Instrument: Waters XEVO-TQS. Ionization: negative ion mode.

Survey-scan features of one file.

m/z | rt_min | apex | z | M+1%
339.485 | 0.95 | 2.5e6 | - | -
117.031 | 0.95 | 2.4e6 | - | -
189.138 | 0.95 | 2.2e6 | - | -
188.818 | 0.95 | 2.1e6 | - | -
194.517 | 0.95 | 2.0e6 | - | -
283.203 | 0.95 | 2.0e6 | - | -
169.030 | 0.95 | 1.9e6 | - | -
164.164 | 0.95 | 1.9e6 | - | -
188.626 | 0.95 | 1.7e6 | - | -
189.010 | 0.95 | 1.6e6 | - | -
147.065 | 0.95 | 1.5e6 | - | -
117.159 | 0.95 | 1.5e6 | - | -
78.862 | 0.95 | 1.4e6 | - | -
383.088 | 0.95 | 1.3e6 | - | -
116.519 | 0.95 | 1.2e6 | - | -
97.307 | 0.95 | 1.2e6 | - | -
97.114 | 0.95 | 1.2e6 | - | -
233.066 | 0.95 | 1.1e6 | - | -
325.015 | 0.99 | 4.1e6 | - | -
324.630 | 0.99 | 2.3e6 | - | -
96.794 | 0.99 | 1.9e6 | - | -
116.903 | 0.99 | 1.6e6 | - | -
312.017 | 0.99 | 1.5e6 | - | -
96.730 | 0.99 | 1.5e6 | - | -
338.909 | 0.99 | 1.4e6 | - | -
78.734 | 0.99 | 1.2e6 | - | -
135.346 | 0.99 | 1.1e6 | - | -
169.158 | 0.99 | 9.8e5 | - | -
296.841 | 0.99 | 8.9e5 | - | -
96.538 | 0.99 | 8.9e5 | - | -
168.966 | 0.99 | 8.2e5 | - | -
339.293 | 1.02 | 2.0e6 | - | -
146.937 | 1.02 | 1.6e6 | - | -
233.002 | 1.02 | 1.3e6 | - | -
254.901 | 1.02 | 1.3e6 | - | -
254.773 | 1.02 | 1.2e6 | - | -
96.602 | 1.02 | 9.2e5 | - | -
195.157 | 1.05 | 1.9e6 | - | -
181.518 | 1.05 | 1.1e6 | - | -
116.583 | 1.09 | 1.8e6 | - | -
255.157 | 1.09 | 1.7e6 | - | -
133.873 | 1.09 | 1.4e6 | - | -
255.093 | 1.09 | 8.9e5 | - | -
255.221 | 1.09 | 8.7e5 | - | -
310.672 | 1.12 | 2.9e6 | - | -
283.459 | 1.12 | 2.9e6 | - | -
174.089 | 1.12 | 1.4e6 | - | -
194.325 | 1.12 | 1.4e6 | - | -
255.413 | 1.12 | 7.7e5 | - | -
172.937 | 1.16 | 4.9e6 | - | -
195.029 | 1.16 | 3.3e6 | - | -
181.966 | 1.16 | 3.3e6 | - | -
181.902 | 1.16 | 3.1e6 | - | -
194.901 | 1.16 | 2.9e6 | - | -
181.838 | 1.16 | 2.8e6 | - | -
182.030 | 1.16 | 2.6e6 | - | -
182.222 | 1.16 | 2.6e6 | - | -
181.646 | 1.16 | 2.2e6 | - | -
182.350 | 1.16 | 1.8e6 | - | -
181.774 | 1.16 | 1.7e6 | - | -
311.697 | 1.16 | 1.0e6 | - | -
173.065 | 1.19 | 6.3e6 | - | -
173.001 | 1.19 | 5.4e6 | - | -
173.193 | 1.19 | 5.0e6 | - | -
173.257 | 1.19 | 4.5e6 | - | -
173.129 | 1.19 | 3.8e6 | - | -
173.321 | 1.19 | 3.7e6 | - | -
194.389 | 1.19 | 1.9e6 | - | -
234.859 | 1.19 | 9.1e5 | - | -
382.896 | 1.19 | 8.9e5 | - | -
61.122 | 1.22 | 5.5e6 | - | -
194.773 | 1.22 | 3.0e6 | - | -
194.453 | 1.22 | 2.9e6 | - | -
311.312 | 1.22 | 2.7e6 | - | -
195.285 | 1.22 | 2.4e6 | - | -
173.449 | 1.22 | 2.1e6 | - | -
218.978 | 1.22 | 1.9e6 | - | -
233.130 | 1.22 | 1.1e6 | - | -
60.802 | 1.26 | 8.8e6 | - | -
61.635 | 1.26 | 8.0e6 | - | -
61.827 | 1.26 | 7.8e6 | - | -
62.019 | 1.26 | 7.1e6 | - | -
60.930 | 1.26 | 6.3e6 | - | -
61.571 | 1.26 | 5.7e6 | - | -
60.994 | 1.26 | 5.6e6 | - | -
62.211 | 1.26 | 5.5e6 | - | -
95.257 | 1.26 | 4.8e6 | - | -
61.315 | 1.26 | 4.1e6 | - | -
61.379 | 1.26 | 3.2e6 | - | -
218.850 | 1.26 | 2.8e6 | - | -
60.354 | 1.26 | 1.7e6 | - | -
154.814 | 1.26 | 1.6e6 | - | -
116.967 | 1.26 | 1.6e6 | - | -
335.195 | 1.26 | 1.3e6 | - | -
154.622 | 1.26 | 1.1e6 | - | -
116.455 | 1.26 | 1.1e6 | - | -
61.699 | 1.29 | 9.3e6 | - | -
61.891 | 1.29 | 8.6e6 | - | -
60.610 | 1.29 | 6.8e6 | - | -
60.674 | 1.29 | 6.5e6 | - | -
61.251 | 1.29 | 5.1e6 | - | -
146.681 | 1.29 | 3.2e6 | - | -
60.418 | 1.29 | 2.4e6 | - | -
146.873 | 1.29 | 2.4e6 | - | -
146.809 | 1.29 | 2.3e6 | - | -
282.819 | 1.29 | 1.7e6 | - | -
191.315 | 1.29 | 1.5e6 | - | -
219.170 | 1.29 | 1.3e6 | - | -
219.106 | 1.29 | 1.3e6 | - | -
191.379 | 1.29 | 1.3e6 | - | -
283.331 | 1.29 | 1.2e6 | - | -
154.686 | 1.29 | 1.2e6 | - | -
218.786 | 1.29 | 1.2e6 | - | -
116.839 | 1.29 | 1.1e6 | - | -
60.738 | 1.33 | 6.7e6 | - | -
61.186 | 1.33 | 5.7e6 | - | -
61.507 | 1.33 | 5.3e6 | - | -
95.193 | 1.33 | 4.1e6 | - | -
60.546 | 1.33 | 4.0e6 | - | -
194.965 | 1.33 | 2.7e6 | - | -
194.837 | 1.33 | 2.4e6 | - | -
313.874 | 1.33 | 2.1e6 | - | -
190.867 | 1.33 | 2.1e6 | - | -
154.878 | 1.33 | 1.9e6 | - | -
190.995 | 1.33 | 1.6e6 | - | -
203.354 | 1.33 | 1.5e6 | - | -
283.075 | 1.33 | 1.4e6 | - | -
314.066 | 1.33 | 1.4e6 | - | -
97.114 | 1.33 | 1.2e6 | - | -
219.362 | 1.33 | 1.2e6 | - | -
78.990 | 1.33 | 1.1e6 | - | -
195.413 | 1.33 | 1.0e6 | - | -
190.611 | 1.33 | 8.2e5 | - | -
61.763 | 1.36 | 8.4e6 | - | -
62.147 | 1.36 | 8.1e6 | - | -
61.058 | 1.36 | 6.9e6 | - | -
60.866 | 1.36 | 6.5e6 | - | -
94.937 | 1.36 | 6.0e6 | - | -
62.275 | 1.36 | 5.4e6 | - | -
60.482 | 1.36 | 4.4e6 | - | -
325.271 | 1.36 | 3.4e6 | - | -
325.463 | 1.36 | 3.0e6 | - | -
147.130 | 1.36 | 2.6e6 | - | -
155.134 | 1.36 | 2.1e6 | - | -
154.750 | 1.36 | 2.0e6 | - | -
136.435 | 1.36 | 1.3e6 | - | -
190.739 | 1.36 | 1.1e6 | - | -
282.883 | 1.36 | 9.5e5 | - | -
172.745 | 1.39 | 4.5e6 | - | -
95.321 | 1.39 | 3.8e6 | - | -
154.942 | 1.39 | 1.9e6 | - | -
313.553 | 1.39 | 1.7e6 | - | -
96.922 | 1.39 | 1.7e6 | - | -
117.287 | 1.39 | 1.3e6 | - | -
334.683 | 1.39 | 1.3e6 | - | -
169.030 | 1.39 | 1.2e6 | - | -
338.717 | 1.39 | 1.0e6 | - | -
296.906 | 1.43 | 1.5e6 | - | -
255.221 | 1.43 | 1.4e6 | - | -
411.260 | 1.43 | 1.1e6 | - | -
96.858 | 1.46 | 2.0e6 | - | -
275.839 | 1.50 | 4.0e6 | - | -
237.356 | 1.50 | 1.0e6 | - | -
223.461 | 1.50 | 1.0e6 | - | -
146.937 | 1.53 | 1.8e6 | - | -
237.292 | 1.53 | 1.4e6 | - | -
339.229 | 1.53 | 1.4e6 | - | -
237.100 | 1.56 | 2.3e6 | - | -
296.841 | 1.56 | 1.3e6 | - | -
60.738 | 1.63 | 1.0e7 | - | -
60.802 | 1.63 | 9.5e6 | - | -
61.443 | 1.63 | 5.7e6 | - | -
172.424 | 1.63 | 2.5e6 | - | -
218.914 | 1.63 | 1.8e6 | - | -
146.553 | 1.63 | 1.6e6 | - | -
237.484 | 1.63 | 1.3e6 | - | -
61.635 | 1.67 | 9.1e6 | - | -
60.994 | 1.67 | 8.6e6 | - | -
61.507 | 1.67 | 8.4e6 | - | -
62.019 | 1.67 | 8.4e6 | - | -
60.930 | 1.67 | 7.7e6 | - | -
61.058 | 1.67 | 7.1e6 | - | -
62.275 | 1.67 | 6.5e6 | - | -
61.186 | 1.67 | 6.3e6 | - | -
60.610 | 1.67 | 5.8e6 | - | -
94.809 | 1.67 | 5.6e6 | - | -
94.873 | 1.67 | 5.4e6 | - | -
94.617 | 1.67 | 5.3e6 | - | -
95.321 | 1.67 | 3.8e6 | - | -
147.194 | 1.67 | 2.8e6 | - | -
137.075 | 1.67 | 2.2e6 | - | -
133.233 | 1.67 | 2.2e6 | - | -
219.042 | 1.67 | 1.8e6 | - | -
207.068 | 1.67 | 1.7e6 | - | -
325.783 | 1.67 | 1.6e6 | - | -
219.362 | 1.67 | 1.5e6 | - | -
338.781 | 1.67 | 1.4e6 | - | -
283.011 | 1.67 | 1.4e6 | - | -
310.544 | 1.67 | 1.3e6 | - | -
339.613 | 1.67 | 1.2e6 | - | -
61.699 | 1.70 | 9.9e6 | - | -
61.763 | 1.70 | 9.8e6 | - | -
61.955 | 1.70 | 8.9e6 | - | -
62.147 | 1.70 | 7.7e6 | - | -
61.315 | 1.70 | 5.2e6 | - | -
136.243 | 1.70 | 5.1e6 | - | -
60.482 | 1.70 | 4.2e6 | - | -
134.386 | 1.70 | 3.9e6 | - | -
173.385 | 1.70 | 3.3e6 | - | -
324.695 | 1.70 | 3.0e6 | - | -
97.178 | 1.70 | 1.8e6 | - | -
146.745 | 1.70 | 1.8e6 | - | -
297.354 | 1.70 | 1.6e6 | - | -
255.029 | 1.70 | 1.5e6 | - | -
61.827 | 1.73 | 1.2e7 | - | -
95.193 | 1.73 | 5.7e6 | - | -
94.681 | 1.73 | 5.5e6 | - | -
95.385 | 1.73 | 3.0e6 | - | -
136.435 | 1.73 | 2.8e6 | - | -
147.258 | 1.73 | 2.6e6 | - | -
132.401 | 1.73 | 2.1e6 | - | -
339.165 | 1.73 | 1.8e6 | - | -
297.034 | 1.73 | 1.7e6 | - | -
96.666 | 1.73 | 1.6e6 | - | -
173.449 | 1.73 | 1.5e6 | - | -
154.750 | 1.73 | 1.2e6 | - | -
61.891 | 1.77 | 1.1e7 | - | -
61.571 | 1.77 | 8.9e6 | - | -
62.083 | 1.77 | 8.4e6 | - | -
62.211 | 1.77 | 8.3e6 | - | -
60.866 | 1.77 | 8.1e6 | - | -
61.122 | 1.77 | 6.2e6 | - | -
60.674 | 1.77 | 6.2e6 | - | -
95.129 | 1.77 | 6.2e6 | - | -
173.193 | 1.77 | 4.8e6 | - | -
62.339 | 1.77 | 4.5e6 | - | -
60.418 | 1.77 | 3.9e6 | - | -
135.218 | 1.77 | 3.6e6 | - | -
325.335 | 1.77 | 3.5e6 | - | -
325.271 | 1.77 | 3.2e6 | - | -
325.591 | 1.77 | 2.9e6 | - | -
207.260 | 1.77 | 2.8e6 | - | -
160.257 | 1.77 | 2.1e6 | - | -
114.469 | 1.77 | 1.9e6 | - | -
335.067 | 1.77 | 1.9e6 | - | -
207.452 | 1.77 | 1.5e6 | - | -
161.346 | 1.77 | 1.5e6 | - | -
133.297 | 1.77 | 1.5e6 | - | -
206.876 | 1.77 | 1.4e6 | - | -
134.642 | 1.80 | 5.2e6 | - | -
136.371 | 1.80 | 4.9e6 | - | -
134.706 | 1.80 | 4.6e6 | - | -
132.721 | 1.80 | 4.6e6 | - | -
134.578 | 1.80 | 4.5e6 | - | -
133.105 | 1.80 | 4.5e6 | - | -
133.169 | 1.80 | 3.0e6 | - | -
339.101 | 1.80 | 2.1e6 | - | -
136.883 | 1.80 | 1.9e6 | - | -
187.921 | 1.80 | 1.9e6 | - | -
136.563 | 1.80 | 1.7e6 | - | -
136.499 | 1.80 | 1.7e6 | - | -
219.234 | 1.80 | 1.6e6 | - | -
297.290 | 1.80 | 1.6e6 | - | -
94.425 | 1.80 | 1.6e6 | - | -
235.371 | 1.80 | 1.5e6 | - | -
146.489 | 1.80 | 1.3e6 | - | -
117.159 | 1.80 | 1.2e6 | - | -
134.322 | 1.84 | 2.6e6 | - | -
334.747 | 1.84 | 2.0e6 | - | -
155.134 | 1.84 | 1.8e6 | - | -
255.157 | 1.87 | 1.8e6 | - | -
338.909 | 1.87 | 1.7e6 | - | -
114.533 | 1.87 | 1.7e6 | - | -
186.897 | 1.87 | 1.6e6 | - | -
312.337 | 1.90 | 2.1e6 | - | -
283.075 | 1.90 | 1.7e6 | - | -
225.638 | 1.90 | 1.6e6 | - | -
312.785 | 1.90 | 1.5e6 | - | -
223.461 | 1.90 | 1.5e6 | - | -
283.587 | 1.90 | 1.4e6 | - | -
330.841 | 1.94 | 1.8e6 | - | -
168.902 | 1.94 | 1.6e6 | - | -
234.410 | 1.97 | 6.6e6 | - | -
230.696 | 1.97 | 5.2e6 | - | -
230.824 | 1.97 | 4.9e6 | - | -
230.504 | 1.97 | 4.2e6 | - | -
234.218 | 1.97 | 3.6e6 | - | -
230.376 | 1.97 | 3.5e6 | - | -
212.831 | 1.97 | 3.3e6 | - | -
230.312 | 1.97 | 3.2e6 | - | -
212.703 | 1.97 | 2.6e6 | - | -
187.857 | 1.97 | 2.2e6 | - | -
334.939 | 1.97 | 2.1e6 | - | -
332.250 | 1.97 | 1.9e6 | - | -
189.714 | 1.97 | 1.8e6 | - | -
339.421 | 1.97 | 1.3e6 | - | -
134.834 | 2.01 | 4.2e6 | - | -
234.346 | 2.01 | 4.2e6 | - | -
224.037 | 2.01 | 2.4e6 | - | -
313.041 | 2.01 | 2.3e6 | - | -
114.598 | 2.01 | 1.9e6 | - | -
257.462 | 2.01 | 1.5e6 | - | -
219.106 | 2.01 | 1.5e6 | - | -
214.688 | 2.04 | 3.3e6 | - | -
259.383 | 2.04 | 2.9e6 | - | -
169.030 | 2.04 | 2.3e6 | - | -
259.511 | 2.04 | 1.7e6 | - | -
259.575 | 2.04 | 1.6e6 | - | -
116.903 | 2.07 | 2.8e6 | - | -
207.132 | 2.07 | 2.4e6 | - | -
207.004 | 2.07 | 2.2e6 | - | -
203.290 | 2.07 | 2.0e6 | - | -
136.755 | 2.07 | 2.0e6 | - | -
116.647 | 2.07 | 1.9e6 | - | -
259.447 | 2.07 | 1.8e6 | - | -
259.959 | 2.07 | 1.8e6 | - | -
330.969 | 2.07 | 1.5e6 | - | -
189.778 | 2.07 | 1.4e6 | - | -
146.617 | 2.07 | 1.3e6 | - | -
232.361 | 2.11 | 9.4e6 | - | -
231.017 | 2.11 | 4.0e6 | - | -
207.260 | 2.11 | 3.4e6 | - | -
207.580 | 2.11 | 2.7e6 | - | -
330.713 | 2.11 | 2.6e6 | - | -
216.673 | 2.11 | 2.5e6 | - | -
259.703 | 2.11 | 2.5e6 | - | -
206.940 | 2.11 | 2.3e6 | - | -
187.793 | 2.11 | 2.1e6 | - | -
312.849 | 2.11 | 2.1e6 | - | -
283.075 | 2.11 | 1.9e6 | - | -
187.985 | 2.11 | 1.9e6 | - | -
259.895 | 2.11 | 1.9e6 | - | -
296.649 | 2.11 | 1.7e6 | - | -
223.845 | 2.11 | 1.5e6 | - | -
232.809 | 2.14 | 8.9e6 | - | -
232.745 | 2.14 | 7.4e6 | - | -
231.081 | 2.14 | 3.9e6 | - | -
223.717 | 2.14 | 3.5e6 | - | -
207.836 | 2.14 | 2.9e6 | - | -
259.639 | 2.14 | 2.7e6 | - | -
212.895 | 2.14 | 2.1e6 | - | -
212.319 | 2.14 | 1.9e6 | - | -
168.774 | 2.14 | 1.9e6 | - | -
206.876 | 2.14 | 1.6e6 | - | -
234.474 | 2.18 | 7.0e6 | - | -
234.602 | 2.18 | 6.6e6 | - | -
206.107 | 2.18 | 6.5e6 | - | -
203.674 | 2.18 | 6.1e6 | - | -
205.531 | 2.18 | 5.2e6 | - | -
232.233 | 2.18 | 4.0e6 | - | -
236.587 | 2.18 | 3.4e6 | - | -
214.432 | 2.18 | 3.2e6 | - | -
207.516 | 2.18 | 2.9e6 | - | -
168.710 | 2.18 | 2.2e6 | - | -
312.913 | 2.18 | 1.2e6 | - | -
232.489 | 2.21 | 8.6e6 | - | -
232.681 | 2.21 | 7.3e6 | - | -
232.425 | 2.21 | 6.1e6 | - | -
205.723 | 2.21 | 6.1e6 | - | -
234.282 | 2.21 | 5.3e6 | - | -
232.297 | 2.21 | 5.2e6 | - | -
203.866 | 2.21 | 4.9e6 | - | -
207.644 | 2.21 | 4.0e6 | - | -
296.906 | 2.21 | 3.6e6 | - | -
236.716 | 2.21 | 3.2e6 | - | -
207.964 | 2.21 | 3.0e6 | - | -
207.772 | 2.21 | 2.9e6 | - | -
203.354 | 2.21 | 2.9e6 | - | -
213.279 | 2.21 | 2.8e6 | - | -
213.087 | 2.21 | 2.7e6 | - | -
207.708 | 2.21 | 2.7e6 | - | -
212.511 | 2.21 | 2.6e6 | - | -
236.459 | 2.21 | 2.6e6 | - | -
204.250 | 2.21 | 2.6e6 | - | -
236.395 | 2.21 | 2.5e6 | - | -
212.383 | 2.21 | 2.5e6 | - | -
215.264 | 2.21 | 2.0e6 | - | -
236.267 | 2.21 | 1.9e6 | - | -
218.850 | 2.21 | 1.7e6 | - | -
223.973 | 2.21 | 1.6e6 | - | -
232.553 | 2.24 | 8.5e6 | - | -
232.874 | 2.24 | 7.0e6 | - | -
205.659 | 2.24 | 6.0e6 | - | -
203.994 | 2.24 | 5.3e6 | - | -
230.760 | 2.24 | 4.4e6 | - | -
214.944 | 2.24 | 4.3e6 | - | -
214.816 | 2.24 | 4.2e6 | - | -
159.937 | 2.24 | 4.1e6 | - | -
132.785 | 2.24 | 3.8e6 | - | -
236.844 | 2.24 | 3.1e6 | - | -
212.767 | 2.24 | 2.7e6 | - | -
207.452 | 2.24 | 2.6e6 | - | -
216.929 | 2.24 | 2.4e6 | - | -
221.860 | 2.24 | 2.3e6 | - | -
214.304 | 2.24 | 2.2e6 | - | -
296.841 | 2.24 | 2.0e6 | - | -
223.397 | 2.24 | 1.9e6 | - | -
216.609 | 2.24 | 1.9e6 | - | -
312.593 | 2.24 | 1.9e6 | - | -
216.993 | 2.24 | 1.8e6 | - | -
